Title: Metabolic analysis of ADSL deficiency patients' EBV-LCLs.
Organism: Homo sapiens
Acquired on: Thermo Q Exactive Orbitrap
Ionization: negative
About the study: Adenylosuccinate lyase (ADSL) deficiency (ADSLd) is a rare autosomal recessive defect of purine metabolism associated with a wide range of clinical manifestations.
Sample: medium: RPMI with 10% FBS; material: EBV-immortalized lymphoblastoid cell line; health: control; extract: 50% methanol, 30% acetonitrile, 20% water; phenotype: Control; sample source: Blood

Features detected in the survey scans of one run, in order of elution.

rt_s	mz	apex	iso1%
155	186.077	1.5e5	-
155	215.056	1.3e5	-
155	255.088	1.2e5	-
155	283.155	1.2e5	-
155	141.056	1.2e5	-
155	219.088	1.1e5	-
155	126.056	1.1e5	-
155	95.025	1.1e5	-
155	259.082	1.1e5	-
155	313.130	1.1e5	-
155	273.135	1.0e5	-
155	96.960	9.9e4	-
155	299.114	9.9e4	-
155	255.124	9.7e4	-
155	139.040	9.1e4	-
155	180.067	9.1e4	-
155	153.056	9.0e4	-
155	125.024	8.7e4	-
155	269.140	8.3e4	-
155	300.120	7.8e4	-
155	179.071	7.5e4	-
155	181.087	7.2e4	-
155	209.082	7.1e4	-
155	111.009	6.7e4	-
155	339.905	6.7e4	-
155	108.046	6.5e4	-
156	136.991	7.1e5	-
156	207.088	5.6e5	-
156	133.992	4.8e5	-
156	177.023	3.6e5	-
156	99.057	3.5e5	-
156	103.040	3.2e5	-
156	191.083	3.1e5	-
156	125.036	2.6e5	-
156	166.051	2.4e5	-
156	184.062	2.1e5	-
156	175.061	1.9e5	-
156	201.088	1.8e5	-
156	495.263	1.6e5	-
156	122.025	1.5e5	-
156	172.062	1.3e5	-
156	162.023	1.3e5	-
156	154.943	1.2e5	-
156	494.255	1.0e5	-
156	470.255	1.0e5	-
156	113.036	8.5e4	-
156	97.030	8.1e4	-
156	138.056	6.6e4	-
156	156.941	6.1e4	-
157	192.034	2.6e5	-
157	175.025	2.0e5	-
157	172.098	1.4e5	-
159	220.767	1.5e5	-
159	204.067	1.3e5	-
160	188.936	3.2e5	-
160	128.942	2.4e5	-
160	143.916	9.9e4	-
161	117.929	7.7e4	-
161	130.939	6.4e4	-
162	192.088	2.6e5	-
162	150.056	1.1e5	-
162	226.761	6.0e4	-
164	125.900	3.6e5	-
164	220.878	1.0e5	-
165	133.051	5.2e5	-
165	255.083	6.0e4	-
166	297.244	8.1e4	-
166	160.849	6.5e4	-
167	179.035	4.4e5	11
167	312.915	9.6e4	-
169	300.028	1.3e5	-
169	219.186	1.3e5	-
169	377.983	6.8e4	-
169	268.740	6.0e4	-
170	281.099	5.0e5	14
170	185.013	3.7e5	-
170	125.900	3.0e5	-
170	437.215	2.8e5	-
170	240.085	2.4e5	-
170	298.030	1.6e5	-
170	114.902	6.4e4	-
170	156.943	6.2e4	-
171	178.051	6.4e5	-
171	162.077	4.1e5	-
171	262.067	7.9e4	-
172	88.041	2.6e5	-
172	204.913	6.4e4	-
172	72.009	6.0e4	-
175	73.030	5.1e5	-
175	125.900	3.0e5	-
175	200.002	1.4e5	-
176	110.976	2.7e5	-
176	78.919	2.2e5	-
176	142.917	1.4e5	-
176	146.082	9.2e4	-
176	269.213	7.1e4	-
176	218.095	6.7e4	-
178	219.164	1.1e5	-
178	233.114	6.7e4	-
179	392.069	1.7e5	-
